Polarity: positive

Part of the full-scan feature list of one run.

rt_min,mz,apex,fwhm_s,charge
16.24,362.919,1.5e1,4,-
16.24,170.097,1.3e1,3,-
16.24,454.431,1.2e1,5,-
16.24,553.552,3.8e1,5,-
16.24,508.482,3.2e1,5,-
16.24,572.509,2.1e1,6,-
16.24,504.441,1.8e1,6,-
16.24,499.501,1.6e1,4,-
16.24,217.104,1.4e1,8,-
16.24,495.479,1.2e1,4,-
16.24,754.729,1.1e1,5,-
16.25,664.666,5.0e1,6,-
16.25,413.267,3.8e1,6,-
16.25,441.312,3.8e1,4,-
16.25,642.589,3.7e1,9,-
16.25,496.486,3.2e1,3,-
16.25,569.579,3.1e1,15,-
16.25,583.590,3.0e1,4,-
16.25,537.518,2.9e1,6,-
16.25,494.450,2.7e1,4,-
16.25,140.996,2.7e1,11,-
16.25,629.566,2.7e1,3,-
16.25,519.469,1.3e1,5,-
16.25,136.025,1.3e1,5,-
16.26,146.980,3.6e1,8,-
16.26,647.619,3.3e1,6,-
16.26,679.695,2.6e1,7,-
16.26,558.487,2.4e1,4,-
16.26,427.293,2.3e1,4,-
16.26,573.518,1.7e1,3,-
16.27,635.621,4.2e1,12,-
16.27,598.531,3.3e1,3,-
16.27,105.956,1.2e1,5,-
16.27,442.301,1.1e1,4,-
16.28,706.707,3.0e1,3,-
16.28,273.168,2.7e1,5,-
16.28,171.148,1.2e1,4,-
16.28,326.869,1.1e1,4,-
16.29,619.587,4.5e1,10,-
16.29,658.624,4.5e1,8,-
16.29,522.502,3.8e1,6,-
16.29,704.687,3.7e1,11,-
16.29,570.593,3.4e1,17,-
16.29,686.651,3.4e1,15,-
16.29,589.549,3.0e1,6,-
16.29,515.362,2.7e1,4,-
16.29,601.530,2.5e1,3,-
16.29,744.732,2.3e1,7,-
16.29,707.700,2.2e1,6,-
16.29,696.639,2.0e1,6,-
16.30,688.656,4.6e1,5,-
16.30,621.616,3.8e1,5,-
16.30,730.714,2.4e1,3,-
16.30,717.695,2.1e1,3,-
16.30,527.522,1.9e1,7,-
16.30,513.516,1.6e1,9,-
16.30,186.979,1.6e1,5,-
16.30,186.151,1.5e1,7,-
16.30,821.527,1.2e1,7,-
16.30,577.549,3.9e1,7,-
16.30,633.611,3.9e1,9,-
16.30,617.565,2.7e1,4,-
16.30,557.566,1.1e1,6,-
16.30,112.089,1.1e1,6,-
16.31,553.545,3.7e1,11,-
16.31,601.542,2.1e1,4,-
16.31,701.683,1.8e1,5,-
16.32,605.571,5.5e1,12,-
16.32,638.635,5.3e1,4,-
16.32,690.685,4.6e1,3,-
16.32,595.583,4.5e1,9,-
16.32,680.698,4.1e1,3,-
16.32,441.303,3.8e1,8,-
16.32,637.635,3.4e1,5,-
16.32,692.701,3.3e1,2,-
16.32,714.671,3.2e1,8,-
16.32,215.123,3.0e1,5,-
16.32,549.507,2.8e1,8,-
16.32,406.336,1.8e1,5,-
16.32,509.481,1.6e1,7,-
16.32,173.080,1.2e1,7,-
16.33,591.556,4.3e1,24,-
16.33,688.668,4.3e1,6,-
16.33,556.571,3.5e1,5,-
16.33,656.612,3.2e1,8,-
16.33,661.649,3.1e1,5,-
16.33,643.586,2.9e1,6,-
16.33,496.474,2.2e1,4,-
16.33,145.955,1.7e1,7,-
16.34,562.526,5.4e1,6,-
16.34,565.550,3.7e1,5,-
16.34,625.643,2.7e1,5,-
16.34,537.513,2.7e1,5,-
16.34,404.900,1.0e1,4,-
16.35,623.615,4.0e1,6,-
16.35,649.638,3.5e1,3,-
16.35,512.508,3.2e1,14,-
16.35,659.625,2.8e1,8,-
16.35,671.623,2.5e1,6,-
16.35,585.510,2.0e1,3,-
16.35,525.521,2.0e1,7,-
16.35,111.521,1.6e1,9,-
16.35,301.153,1.4e1,4,-
16.35,142.987,1.3e1,4,-
16.35,454.441,1.0e1,4,-
16.35,678.666,4.9e1,5,-
16.35,676.672,4.6e1,8,-
16.35,570.599,2.6e1,5,-
16.35,103.959,2.4e1,5,-
16.35,383.271,2.0e1,4,-
16.35,136.021,1.9e1,8,-
16.35,393.295,1.7e1,7,-
16.35,472.485,9.1e0,4,-
16.36,548.505,4.6e1,4,-
16.36,607.599,4.5e1,5,-
16.36,629.569,2.8e1,3,-
16.36,714.683,2.5e1,5,-
16.36,639.653,2.4e1,11,-
16.36,570.479,2.2e1,6,-
16.36,726.691,1.4e1,8,-
16.36,1199.773,1.4e1,5,-
16.36,401.943,1.4e1,6,-
16.37,702.673,3.6e1,10,-
16.37,508.481,3.2e1,8,-
16.37,598.616,2.6e1,6,-
16.37,527.522,1.9e1,7,-
16.37,691.678,1.9e1,3,-
16.37,470.466,1.7e1,11,-
16.37,391.283,1.5e1,10,-
16.37,186.980,1.4e1,3,-
16.37,393.312,1.2e1,3,-
16.37,559.375,1.1e1,6,-
16.38,628.573,3.8e1,9,-
16.38,647.615,3.5e1,5,-
16.38,522.490,3.4e1,3,-
16.38,560.505,3.4e1,9,-
16.38,600.544,3.3e1,10,-
16.38,547.499,2.6e1,3,-
16.38,338.340,2.1e1,9,-
16.38,506.462,1.8e1,10,-
16.38,754.687,1.5e1,4,-
16.38,414.272,1.4e1,8,-
16.39,610.619,5.5e1,6,-
16.39,602.555,4.9e1,26,-
16.39,664.657,4.9e1,5,-
16.39,638.212,4.1e1,10,-
16.39,229.137,3.6e1,19,-
16.39,589.539,3.3e1,8,-
16.39,700.668,2.9e1,13,-
16.39,542.557,2.4e1,4,-
16.39,484.484,2.3e1,11,-
16.39,185.115,1.2e1,4,-
16.39,752.717,1.2e1,5,-
16.40,690.678,3.8e1,3,-
16.40,583.587,3.2e1,4,-
16.40,520.479,2.8e1,15,-
16.40,616.132,2.1e1,4,-
16.40,304.969,1.8e1,10,-
16.40,157.084,9.1e0,4,-
16.40,588.546,5.2e1,9,-
16.40,658.615,4.6e1,5,-
16.40,662.648,4.5e1,3,-
16.40,704.705,3.4e1,3,1
16.40,546.495,3.2e1,11,-
16.40,680.703,2.9e1,6,-
16.40,494.462,2.5e1,15,-
16.40,498.500,2.5e1,12,-
16.40,529.385,1.4e1,6,-
16.40,715.186,1.4e1,10,-
16.40,758.730,1.4e1,6,-
16.40,837.578,1.0e1,3,-
16.41,550.523,5.4e1,8,-
16.41,441.310,3.6e1,3,-
16.41,579.568,3.4e1,5,-
16.41,555.560,2.6e1,9,-
16.41,614.178,1.9e1,6,-
16.41,507.468,1.6e1,4,-
16.41,640.704,1.4e1,3,-
16.41,171.155,1.0e1,5,-
16.42,624.190,5.2e1,5,-
16.42,615.146,3.4e1,7,1
16.42,129.988,3.3e1,24,-
16.42,670.628,3.0e1,4,-
16.42,570.591,2.7e1,5,-
16.42,641.561,2.7e1,4,-
16.42,573.510,1.7e1,3,-
16.42,481.437,1.5e1,5,-
16.43,635.619,4.7e1,14,-
16.43,625.631,3.2e1,2,-
16.43,645.599,2.5e1,3,-
16.43,111.517,1.9e1,8,-
16.43,355.276,1.5e1,6,-
16.43,102.092,1.4e1,6,-
16.43,419.308,1.3e1,3,-
16.44,638.646,5.1e1,10,-
16.44,593.573,4.7e1,15,-
16.44,587.528,3.1e1,4,-
16.44,625.204,2.7e1,9,-
16.44,406.325,1.7e1,7,-
16.45,540.540,4.9e1,7,-
16.45,265.960,4.5e1,15,-
16.45,548.513,4.4e1,3,-
16.45,215.126,3.1e1,13,-
16.45,525.509,2.5e1,5,-
16.45,720.735,2.4e1,5,-
16.45,689.658,2.0e1,3,-
16.45,640.201,2.0e1,4,-
16.45,699.663,1.4e1,4,-
16.45,140.999,1.3e1,5,-
16.46,662.641,5.5e1,4,-
16.46,603.556,3.3e1,9,-
16.46,651.644,3.2e1,6,-
16.46,471.329,2.8e1,11,-
16.46,542.563,2.1e1,3,-
16.46,685.650,1.5e1,3,-
16.46,124.087,1.3e1,10,-
16.46,713.686,1.2e1,4,-
16.46,664.658,4.8e1,3,-
16.46,644.609,4.5e1,4,-
16.46,273.172,4.1e1,4,-
16.46,526.518,3.4e1,3,-
16.46,669.602,2.3e1,5,-
16.46,554.433,1.4e1,4,-
16.47,607.589,5.2e1,10,-
16.47,658.625,4.3e1,3,-
16.47,633.610,3.4e1,4,-
16.47,601.536,3.0e1,13,-
16.47,673.639,2.7e1,7,-
16.47,571.478,2.0e1,8,-
16.47,112.088,1.4e1,4,-
16.47,157.084,1.3e1,4,-
16.48,646.620,5.1e1,2,-
16.48,565.542,3.3e1,4,-
16.48,570.584,3.3e1,5,-
16.48,534.504,3.2e1,5,-
16.48,684.648,2.9e1,5,-
16.48,587.515,2.5e1,6,-
16.48,706.708,2.5e1,3,-
16.48,430.910,1.7e1,22,-
16.48,667.687,1.6e1,6,-
16.48,504.447,1.5e1,8,-
16.48,478.430,1.2e1,9,-
16.48,149.022,1.1e1,13,-
16.49,692.683,4.4e1,12,-
16.49,628.572,3.7e1,8,-
16.49,586.525,2.9e1,6,-
16.49,613.171,2.2e1,6,-
16.49,719.671,1.9e1,3,-
16.49,140.996,1.8e1,4,-
16.49,558.497,1.4e1,4,-
16.49,223.986,1.2e1,4,-
16.50,511.497,2.3e1,10,-
16.50,143.962,2.1e1,4,-
16.50,547.497,1.9e1,3,-
16.50,343.979,1.3e1,3,-
16.51,652.662,5.0e1,13,-
16.51,616.578,4.8e1,7,-
16.51,441.297,3.9e1,5,1
16.51,690.685,3.8e1,13,-
16.51,583.588,3.7e1,5,-
16.51,670.620,3.4e1,4,1
16.51,679.669,3.2e1,9,-
16.51,734.744,2.4e1,3,-
16.51,603.421,1.4e1,6,-
16.51,590.562,5.1e1,5,-
16.51,563.520,3.7e1,4,-
16.51,139.990,2.5e1,8,-
16.51,186.147,2.1e1,7,-
16.51,558.504,2.0e1,9,-
16.51,557.581,1.2e1,4,-
16.51,486.505,1.1e1,7,-
16.52,686.638,3.6e1,10,-
16.52,553.549,3.5e1,5,-
16.52,539.523,2.6e1,4,-
16.52,555.569,2.6e1,5,-
16.52,532.479,2.6e1,5,-
16.52,500.494,1.7e1,7,-
16.52,257.140,1.6e1,8,-
16.52,567.338,1.3e1,7,-
16.53,661.635,3.0e1,5,-
16.53,659.631,2.4e1,7,-
16.53,639.640,2.2e1,5,-
16.53,748.758,2.0e1,4,-
16.53,732.729,2.0e1,5,-
16.53,143.959,1.7e1,11,-
16.53,399.308,1.5e1,4,-
16.53,173.074,1.0e1,4,-
16.54,617.574,4.1e1,7,-
16.54,588.532,3.8e1,2,-
16.54,688.671,3.8e1,5,-
16.54,522.501,3.3e1,6,-
16.54,217.103,2.0e1,7,-
16.54,486.496,1.3e1,6,-
16.54,100.505,1.3e1,5,-
16.54,186.980,1.2e1,6,-
16.55,567.565,4.1e1,22,-
16.55,605.570,3.8e1,6,-
16.55,656.604,3.6e1,2,-
16.55,526.525,3.6e1,6,-
16.55,649.629,3.0e1,5,-
16.55,355.280,1.6e1,5,-
16.56,660.628,5.1e1,5,-
16.56,623.622,5.0e1,7,-
16.56,664.651,4.9e1,5,-
16.56,629.564,3.5e1,13,-
16.56,675.654,3.2e1,8,-
16.56,714.678,2.4e1,5,-
16.56,547.488,2.2e1,5,-
16.56,514.531,2.1e1,9,-
16.56,653.671,1.9e1,5,-
16.56,419.308,1.3e1,4,-
16.56,197.970,1.2e1,5,-
16.57,536.509,4.9e1,23,-
16.57,548.510,4.5e1,4,-
16.57,579.558,4.3e1,13,-
16.57,383.273,2.4e1,5,-
16.57,639.559,1.9e1,7,-
16.57,821.556,1.5e1,5,-
16.57,527.542,1.3e1,3,-
16.57,802.787,1.1e1,5,-
16.57,581.576,4.7e1,4,-
16.57,595.597,4.5e1,5,-
16.57,676.654,4.3e1,3,-
16.57,706.701,3.2e1,5,-
16.57,146.978,3.1e1,9,-
16.57,597.594,3.1e1,4,-
16.57,698.647,2.5e1,7,-
16.57,496.480,2.4e1,6,-
16.57,573.505,2.2e1,6,-
16.57,482.468,2.1e1,6,-
16.57,569.479,1.9e1,4,-
16.57,498.904,1.0e1,3,-
16.58,562.525,5.1e1,15,-
16.58,658.624,3.9e1,4,-
16.58,565.550,3.8e1,6,-
16.58,663.662,3.1e1,5,-
16.58,549.505,2.9e1,6,-
16.58,158.961,2.9e1,10,-
16.58,170.101,1.2e1,6,-
16.58,501.857,1.0e1,3,-
16.59,273.164,5.0e1,17,-
16.59,637.633,4.3e1,6,-
16.59,586.539,2.6e1,4,-
16.59,427.294,2.5e1,4,-
16.59,498.491,2.2e1,9,-
16.59,495.474,1.3e1,7,-
16.60,550.527,5.4e1,8,-
16.60,674.642,4.8e1,15,-
16.60,644.609,3.8e1,8,-
16.60,560.513,3.3e1,8,-
16.60,567.554,3.1e1,5,-
16.60,532.483,2.6e1,6,-
16.60,572.510,2.6e1,7,-
16.60,508.474,2.6e1,7,-
16.60,553.540,2.5e1,5,-
16.60,497.477,1.5e1,8,-
16.60,500.527,1.3e1,5,-
16.61,686.661,3.0e1,7,-
16.61,679.686,2.3e1,5,-
16.61,338.334,1.8e1,6,-
16.61,487.381,1.7e1,5,-
16.61,760.763,1.5e1,4,-
16.62,648.629,5.3e1,6,-
16.62,642.576,3.2e1,5,-
16.62,597.616,2.8e1,7,-
16.62,589.545,2.6e1,7,-
16.62,570.592,2.3e1,3,-
16.62,760.706,1.5e1,6,-
16.62,574.524,3.8e1,13,-
16.62,649.640,3.6e1,7,-
16.62,684.652,3.1e1,5,-
16.62,539.514,3.0e1,5,-
16.62,512.514,2.9e1,4,-
16.62,182.188,2.7e1,10,-
16.62,215.120,2.4e1,3,-
16.62,443.338,2.2e1,3,-
16.62,197.974,1.6e1,5,-
16.62,584.612,1.5e1,4,-
16.62,157.086,1.2e1,4,-
16.63,619.588,4.5e1,9,-
16.63,631.575,3.6e1,5,-
16.63,700.661,2.9e1,4,-
16.63,471.327,2.7e1,7,-
16.63,362.925,2.2e1,6,-
16.63,667.685,2.1e1,4,-
16.63,103.957,2.0e1,26,-
16.63,326.878,1.9e1,3,-
16.63,612.636,1.9e1,4,-
16.63,482.463,1.7e1,7,-
16.63,530.451,1.2e1,6,-
16.64,643.578,3.4e1,8,-
16.64,600.538,3.2e1,10,-
16.64,734.739,2.7e1,5,-
16.64,511.508,2.1e1,5,-
16.64,666.579,1.2e1,4,-
16.65,638.636,4.8e1,7,-
16.65,469.915,2.2e1,2,-
16.65,136.022,1.7e1,6,-
16.65,481.254,1.3e1,5,-
16.65,742.726,9.1e0,5,-
